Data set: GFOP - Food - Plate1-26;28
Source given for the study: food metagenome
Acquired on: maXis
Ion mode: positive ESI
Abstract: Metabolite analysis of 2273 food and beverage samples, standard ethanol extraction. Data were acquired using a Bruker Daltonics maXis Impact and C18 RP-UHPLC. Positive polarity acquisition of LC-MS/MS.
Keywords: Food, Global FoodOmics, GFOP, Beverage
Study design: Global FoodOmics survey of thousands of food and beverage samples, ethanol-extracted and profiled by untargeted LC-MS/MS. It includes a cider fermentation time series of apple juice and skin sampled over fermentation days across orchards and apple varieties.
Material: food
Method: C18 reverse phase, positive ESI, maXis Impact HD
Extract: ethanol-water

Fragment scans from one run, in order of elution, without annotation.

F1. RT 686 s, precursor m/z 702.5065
+++, > 20 %: 702.506
++, 5–20 %: 700.476, 700.979, 700.726, 648.460, 648.124, 648.785, 649.130, 699.475, 309.286
+, ≤ 5 %: 699.817, 700.812, 700.224, 117.095, 700.150, 389.261, 698.964, 699.146, 649.465, 677.132, 699.974, 233.182, 87.046, 175.139, 700.420, 647.452, 446.297, 535.450, 101.065

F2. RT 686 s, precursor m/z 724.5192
+++, > 20 %: 724.518
++, 5–20 %: 721.163, 722.739, 309.284, 721.499, 722.502, 722.989, 721.827, 720.838
+, ≤ 5 %: 722.170, 587.477, 186.128, 310.294, 157.129, 117.093, 722.832, 175.138, 702.492, 671.455, 389.255, 672.121, 721.043, 313.203

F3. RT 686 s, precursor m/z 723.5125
+++, > 20 %: 723.513
++, 5–20 %: 721.167, 309.286, 720.829, 721.505
+, ≤ 5 %: 720.496, 720.167, 310.290, 719.836, 721.827, 157.113, 117.094, 389.264, 115.076, 186.129, 99.083

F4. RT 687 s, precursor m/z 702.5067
+++, > 20 %: 702.506
++, 5–20 %: 700.469, 648.124, 648.455, 700.974, 700.726, 648.788
+, ≤ 5 %: 117.095, 649.124, 700.797, 699.499, 700.159, 309.282, 175.138, 698.978, 700.220, 389.264, 447.309, 157.128, 676.794, 186.126, 429.297, 671.466, 603.417, 313.205, 487.339

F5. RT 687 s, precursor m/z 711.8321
+++, > 20 %: 711.834
++, 5–20 %: 710.156, 309.288, 709.501, 710.004, 117.092
+, ≤ 5 %: 101.063, 708.496, 186.129, 573.496, 648.454, 709.816, 175.140, 505.346, 215.152, 389.256, 429.303, 244.172, 255.163, 400.273, 447.307, 667.199, 708.826, 686.793, 313.211

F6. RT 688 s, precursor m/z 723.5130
+++, > 20 %: 723.513
++, 5–20 %: 721.164, 309.285, 720.830, 721.501
+, ≤ 5 %: 721.836, 720.490, 720.159, 157.127, 117.094, 310.290, 719.824, 648.133, 115.079, 175.134, 186.130, 99.083

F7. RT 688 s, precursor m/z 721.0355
+++, > 20 %: 309.287, 717.507, 718.015, 719.494, 718.506, 718.827, 717.824, 310.292
++, 5–20 %: 157.128, 719.170, 697.155, 696.815, 101.064, 719.023, 718.741, 115.079, 718.157, 717.010, 695.476

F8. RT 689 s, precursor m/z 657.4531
+++, > 20 %: 657.454
++, 5–20 %: 655.453, 655.784
+, ≤ 5 %: 655.119, 654.782, 429.295, 445.286, 655.935, 387.242, 447.303, 641.782, 641.424, 117.095, 642.456, 642.118, 524.358, 115.079

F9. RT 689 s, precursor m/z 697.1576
+++, > 20 %: 697.156, 695.485
++, 5–20 %: 309.287, 310.288, 648.450, 648.798, 389.258, 175.138, 186.127
+, ≤ 5 %: 117.094, 695.002, 694.498, 467.318, 695.553, 313.201, 115.078, 101.062, 633.521, 694.819, 693.997

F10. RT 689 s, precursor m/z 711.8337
+++, > 20 %: 711.831
++, 5–20 %: 309.286, 710.151, 709.480, 101.063, 573.503
+, ≤ 5 %: 657.449, 708.829, 708.155, 709.810, 709.149, 115.078, 708.501, 710.022, 175.135, 709.009, 117.096, 574.516, 697.158, 680.496, 680.807, 255.166, 157.125, 562.386

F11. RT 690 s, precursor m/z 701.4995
+++, > 20 %: 701.498
++, 5–20 %: 309.289
+, ≤ 5 %: 648.122, 648.459, 697.824, 648.794, 699.481, 698.157, 698.490, 157.125, 310.293, 681.480, 649.126, 682.479, 681.139, 682.148, 99.082, 117.094, 699.825, 429.295

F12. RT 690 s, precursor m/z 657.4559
+++, > 20 %: 657.456
++, 5–20 %: 655.448
+, ≤ 5 %: 655.786, 642.451, 525.361, 655.938, 117.094, 642.118, 642.786, 99.085, 496.341, 389.257, 475.300, 157.127, 654.782, 233.179, 447.299, 115.078, 417.261

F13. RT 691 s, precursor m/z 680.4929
+++, > 20 %: 680.493, 678.712, 678.461
++, 5–20 %: 678.964, 677.472, 309.284, 677.142, 117.093
+, ≤ 5 %: 676.805, 175.138, 613.496, 657.461, 678.899, 233.182, 310.290, 389.258, 678.801, 658.464, 115.078, 505.346, 677.804, 678.577, 614.495, 487.340

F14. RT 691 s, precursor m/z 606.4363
+++, > 20 %: 606.437
++, 5–20 %: 603.414, 309.289, 604.411, 603.092
+, ≤ 5 %: 603.538, 604.088

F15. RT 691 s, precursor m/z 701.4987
+++, > 20 %: 701.500
++, 5–20 %: 309.287
+, ≤ 5 %: 697.826, 699.502, 639.515, 648.121, 698.480, 648.461, 698.166, 157.127, 310.293, 640.511, 698.975, 699.989, 648.792, 101.059, 699.819, 115.081, 117.092, 698.829

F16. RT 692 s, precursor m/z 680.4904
+++, > 20 %: 680.491, 678.715, 678.459
++, 5–20 %: 678.969, 677.475, 309.286, 117.094
+, ≤ 5 %: 613.492, 677.136, 175.137, 447.306, 676.803, 657.789, 678.134, 233.181, 614.498, 658.128, 389.258, 157.126, 677.810, 313.203, 613.354

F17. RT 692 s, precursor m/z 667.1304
+++, > 20 %: 667.132, 665.486
+, ≤ 5 %: 664.980, 117.094, 115.079, 447.305, 648.457, 233.181, 664.487, 389.258, 505.351, 663.963, 648.792, 175.140, 563.384, 309.289, 503.332, 313.203, 371.257, 445.278, 380.258, 438.296

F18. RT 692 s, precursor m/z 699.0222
+++, > 20 %: 697.158, 696.820, 697.491, 695.493, 695.997, 639.511, 696.491
++, 5–20 %: 309.290, 695.810, 696.149, 640.517, 80.950, 696.737, 310.290
+, ≤ 5 %: 157.125, 175.138, 101.064, 117.093, 696.997

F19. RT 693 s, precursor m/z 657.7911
+++, > 20 %: 657.789
++, 5–20 %: 642.453
+, ≤ 5 %: 642.122, 175.138, 117.095, 438.293, 389.260, 409.277, 554.383, 447.304, 115.077, 467.319, 87.047, 371.258, 656.113, 309.290, 503.331

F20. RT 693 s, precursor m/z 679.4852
+++, > 20 %: 679.485
++, 5–20 %: 309.288, 677.469
+, ≤ 5 %: 677.136, 676.801, 676.464, 117.096, 676.128, 613.501, 657.456, 313.209, 310.293, 233.180, 677.805, 371.252, 409.283, 447.312, 331.219, 186.129, 657.793, 175.134, 677.970

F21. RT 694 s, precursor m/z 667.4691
+++, > 20 %: 667.468, 665.486
+, ≤ 5 %: 115.079, 175.138, 117.094, 438.303, 447.309, 157.107, 157.126, 387.248, 505.345, 185.120, 379.251, 429.290, 664.463, 313.201, 389.256, 380.258, 371.247

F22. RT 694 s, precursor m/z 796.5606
+++, > 20 %: 796.561
++, 5–20 %: 309.288
+, ≤ 5 %: 794.560, 794.214, 157.126, 793.555, 794.081, 310.289, 793.882, 775.215, 184.078, 775.542, 793.091, 115.077, 745.513, 117.091, 794.879, 99.085, 793.033, 639.509

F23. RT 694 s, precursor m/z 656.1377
+++, > 20 %: 642.455, 642.119, 389.260, 652.445, 652.786, 175.137, 87.047, 417.257, 466.317, 554.379, 409.278, 447.304, 117.094, 115.079, 653.461, 467.325, 641.438, 313.207, 642.789, 475.294, 186.128, 438.302, 496.841, 525.363, 496.351, 445.291

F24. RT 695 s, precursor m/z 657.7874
+++, > 20 %: 657.788
+, ≤ 5 %: 642.449, 447.305, 175.137, 389.261, 642.112, 438.298, 525.370, 117.095, 496.345, 409.279, 642.786, 339.301, 157.128, 505.349, 475.302, 621.432, 467.320, 321.251, 525.867, 496.843

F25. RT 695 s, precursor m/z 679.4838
+++, > 20 %: 679.485
++, 5–20 %: 676.466, 309.287, 676.802, 677.135, 676.137
+, ≤ 5 %: 677.473, 677.795, 658.124, 310.288, 613.495, 657.799, 657.458, 115.079, 675.809, 186.129, 117.095, 175.139, 313.208, 389.260, 233.181

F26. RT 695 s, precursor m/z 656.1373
+++, > 20 %: 642.117, 642.456, 175.137, 438.299, 389.262, 117.094, 87.046, 438.801, 642.790, 417.259, 652.941, 467.317, 309.290, 255.166, 467.821, 612.434, 447.306, 233.183, 652.778, 186.130, 505.342, 331.215, 653.441, 591.397

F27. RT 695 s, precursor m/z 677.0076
+++, > 20 %: 673.984, 673.488, 675.466, 309.286, 674.482, 657.459
++, 5–20 %: 117.094, 675.134, 157.126, 674.985, 674.706, 175.132, 657.791, 371.252, 505.353

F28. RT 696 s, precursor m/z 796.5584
+++, > 20 %: 796.559
++, 5–20 %: 793.554, 794.220, 309.290, 793.888, 794.559, 793.216, 794.885
+, ≤ 5 %: 792.569, 184.077, 793.070, 157.126, 794.081, 101.064, 746.188, 745.514, 639.505, 792.864, 775.204, 117.093, 774.861, 740.838, 175.134, 310.287, 640.516, 115.077, 740.182, 667.480

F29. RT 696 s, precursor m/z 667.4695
+++, > 20 %: 667.469
++, 5–20 %: 665.486
+, ≤ 5 %: 447.303, 621.434, 389.261, 117.093, 175.138, 496.339, 313.205, 505.347, 115.077, 438.298, 409.278, 309.287, 467.320, 371.250, 233.179, 445.281, 157.127, 622.440, 516.355

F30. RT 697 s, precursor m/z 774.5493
+++, > 20 %: 774.547
++, 5–20 %: 639.514, 309.286
+, ≤ 5 %: 184.081, 640.510, 772.553, 771.538, 157.125, 772.856, 772.061, 310.292, 117.093, 99.081, 233.181, 115.078, 770.861, 770.548, 175.134, 753.522
